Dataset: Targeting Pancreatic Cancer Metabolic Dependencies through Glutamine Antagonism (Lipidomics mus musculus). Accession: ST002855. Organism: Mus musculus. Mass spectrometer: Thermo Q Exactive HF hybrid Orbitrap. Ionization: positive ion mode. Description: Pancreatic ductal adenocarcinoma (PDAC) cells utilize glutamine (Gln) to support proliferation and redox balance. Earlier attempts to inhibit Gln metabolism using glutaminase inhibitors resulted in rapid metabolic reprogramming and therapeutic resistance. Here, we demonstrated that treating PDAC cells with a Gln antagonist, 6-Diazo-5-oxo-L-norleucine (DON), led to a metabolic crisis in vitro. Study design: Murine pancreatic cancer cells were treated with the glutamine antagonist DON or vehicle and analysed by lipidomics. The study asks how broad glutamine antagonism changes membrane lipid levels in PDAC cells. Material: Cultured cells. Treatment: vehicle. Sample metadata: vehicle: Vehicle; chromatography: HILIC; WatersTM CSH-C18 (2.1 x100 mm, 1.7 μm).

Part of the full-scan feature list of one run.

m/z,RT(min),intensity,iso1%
867.6840,17.76,2.4e4,69
383.2636,17.76,2.2e4,-
759.4876,17.76,1.4e4,-
884.7702,17.78,3.9e4,-
928.8329,17.78,2.1e4,-
936.6881,17.78,1.8e4,-
521.1182,17.78,1.6e4,-
942.8484,17.81,5.9e4,65
877.7253,17.83,9.1e4,69
1212.3396,17.83,8.8e4,131
956.8640,17.83,4.9e4,79
908.8277,17.83,3.8e4,-
882.8120,17.83,3.7e4,-
828.7443,17.83,3.6e4,61
869.7714,17.83,3.2e4,56
515.4243,17.83,2.9e4,-
910.7861,17.83,2.9e4,-
949.8534,17.83,2.0e4,-
802.7287,17.83,1.8e4,-
843.7553,17.83,1.8e4,-
615.4117,17.83,1.5e4,-
989.8278,17.85,1.8e5,63
963.8118,17.85,1.5e5,78
1568.4875,17.85,1.2e5,151
909.8252,17.85,6.0e4,-
927.7408,17.85,4.0e4,-
953.7563,17.85,4.0e4,-
808.6520,17.85,2.2e4,58
686.4487,17.85,1.7e4,-
456.1401,17.85,1.5e4,-
851.7706,17.88,2.7e4,-
420.8580,17.88,1.6e4,-
1249.8495,17.90,9.4e4,110
940.8155,17.90,8.9e4,-
968.8643,17.90,1.9e4,-
778.7285,17.93,1.3e5,60
782.7234,17.93,1.1e5,47
819.7553,17.93,8.7e4,49
752.7132,17.93,8.4e4,49
839.7100,17.93,5.1e4,49
793.7395,17.93,4.9e4,63
865.7259,17.93,4.4e4,50
903.8022,17.93,3.3e4,-
507.4774,17.93,2.4e4,-
813.6943,17.93,2.2e4,-
848.8064,17.93,2.1e4,56
533.4929,17.95,1.7e4,-
862.8216,17.95,1.6e4,-
939.8125,17.97,1.5e5,-
950.8172,17.97,1.4e5,66
804.7442,17.97,8.7e4,58
991.8440,17.97,7.7e4,60
1644.5066,17.99,1.7e5,-
965.8281,17.99,1.7e5,63
906.7909,17.99,1.2e5,66
1646.5063,17.99,1.1e5,-
886.7860,17.99,9.6e4,-
1642.5059,17.99,9.2e4,-
1287.3583,17.99,8.9e4,-
947.8173,17.99,8.8e4,55
845.7706,17.99,6.1e4,49
929.7567,17.99,4.6e4,-
903.7411,17.99,3.9e4,65
1660.5230,17.99,3.3e4,-
982.8797,17.99,1.7e4,-
969.8677,17.99,1.6e4,-
815.5857,17.99,1.6e4,-
921.8017,18.01,1.9e5,63
714.6185,18.01,1.5e5,-
854.7594,18.01,1.2e5,56
895.7868,18.01,7.0e4,68
885.7301,18.01,3.6e4,-
534.4519,18.03,4.7e4,-
932.8062,18.03,3.7e4,-
529.4398,18.03,2.3e4,-
432.2804,18.03,1.5e4,-
618.5129,18.06,7.4e4,43
904.8338,18.06,6.6e4,-
938.7026,18.06,5.9e4,-
931.8518,18.06,5.7e4,-
504.3531,18.06,3.7e4,-
506.4204,18.06,3.5e4,-
758.4842,18.06,3.2e4,-
869.6999,18.06,3.2e4,-
799.5104,18.06,2.7e4,-
405.3474,18.06,1.8e4,-
429.4301,18.06,1.8e4,-
416.2148,18.06,1.8e4,-
372.1002,18.06,1.7e4,-
399.2504,18.06,1.6e4,-
377.2126,18.06,1.4e4,-
895.7142,18.09,4.6e4,57
912.8013,18.09,4.2e4,-
880.8321,18.09,4.2e4,-
559.9488,18.09,4.1e4,-
520.4361,18.09,3.7e4,-
964.7174,18.09,3.6e4,-
479.3925,18.09,3.5e4,-
792.7443,18.09,3.4e4,-
380.2793,18.09,2.8e4,-
